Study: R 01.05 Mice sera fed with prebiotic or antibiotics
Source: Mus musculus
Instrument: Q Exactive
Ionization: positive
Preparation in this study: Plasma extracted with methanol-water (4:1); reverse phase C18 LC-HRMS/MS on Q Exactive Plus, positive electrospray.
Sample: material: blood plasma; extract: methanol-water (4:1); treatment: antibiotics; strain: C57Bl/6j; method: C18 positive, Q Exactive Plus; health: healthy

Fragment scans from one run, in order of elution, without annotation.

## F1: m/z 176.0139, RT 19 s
m/z,int
55.9353,40.43
72.9380,6.08
78.9980,7.90
88.9693,6.06
97.0083,49.29
106.9926,47.90
107.9512,4.74
125.0030,100.00
128.9512,22.34
135.9454,12.23
146.9616,17.14
153.9563,7.02
158.0031,25.83
176.0135,11.02

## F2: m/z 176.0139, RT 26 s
m/z,int
55.9354,41.89
72.9380,4.95
78.9978,9.70
88.9692,7.24
97.0083,43.53
106.9926,46.68
125.0030,100.00
125.9613,5.61
128.9513,20.72
135.9457,13.50
146.9616,15.14
153.9566,7.73
158.0032,22.73
176.0134,11.32

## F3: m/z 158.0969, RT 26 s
m/z,int
53.0396,7.07
55.9353,49.10
70.9428,5.44
72.9379,8.93
78.9979,14.12
90.9484,7.00
97.0083,61.72
106.9926,45.31
111.9688,6.97
125.0029,100.00
128.9512,14.04
135.9458,7.02
146.9615,10.24
158.0968,52.10

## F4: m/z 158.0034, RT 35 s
m/z,int
53.0395,5.87
55.9354,33.54
70.9427,4.96
72.9380,6.41
78.9978,13.28
90.9485,4.14
97.0083,60.74
106.9926,43.36
111.9689,8.45
125.0030,100.00
128.9510,7.39
135.9455,4.79
146.9617,6.59

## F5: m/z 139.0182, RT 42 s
m/z,int
56.9657,100.00
68.3910,4.94
68.3942,10.64
69.5260,4.43
84.9606,11.18
107.4280,4.78
112.8097,4.66

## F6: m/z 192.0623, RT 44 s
m/z,int
68.9830,5.87
82.0146,5.97
86.9936,11.55
100.0250,20.00
105.0041,9.00
110.0093,9.14
122.9248,8.11
123.9289,6.20
124.9229,25.63
128.0196,100.00
146.0302,16.56

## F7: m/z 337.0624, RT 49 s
m/z,int
62.9826,6.42
68.0618,2.62
132.0036,10.42
138.0527,4.10
146.0193,5.10
160.0352,2.01
175.0459,2.34
178.0086,3.09
203.0777,5.98
204.0247,15.71
233.0522,2.04
247.0678,2.85
279.0565,9.30
337.0624,100.00

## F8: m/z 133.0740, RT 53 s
m/z,int
70.0660,4.02
90.0558,51.37
91.0589,100.00

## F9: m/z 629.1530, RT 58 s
m/z,int
62.9827,5.11
132.0036,13.23
138.0533,4.62
175.0458,4.91
203.0771,7.40
204.0247,12.92
279.0582,6.59
315.0800,13.87
337.0622,100.00
629.1531,32.18

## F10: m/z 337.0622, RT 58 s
m/z,int
62.9826,8.18
132.0037,10.23
138.0530,3.76
146.0191,5.28
175.0458,4.08
178.0096,3.34
203.0768,6.80
204.0250,13.50
217.0568,2.13
221.0878,2.48
233.0511,2.67
247.0680,2.12
279.0566,10.14
337.0624,100.00

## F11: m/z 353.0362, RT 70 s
m/z,int
59.0320,6.57
75.0270,8.20
77.0426,8.61
91.0582,5.23
93.0375,10.14
180.9320,4.63
261.8857,4.64
306.0261,5.19
310.8799,5.06
353.0359,100.00

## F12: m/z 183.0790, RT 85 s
m/z,int
91.0549,6.12
92.0583,18.29
96.0531,4.63
119.0497,6.01
120.0530,30.15
123.0445,12.90
124.0479,37.82
136.0760,13.65
137.0796,100.00
148.0478,17.70
166.0585,50.44
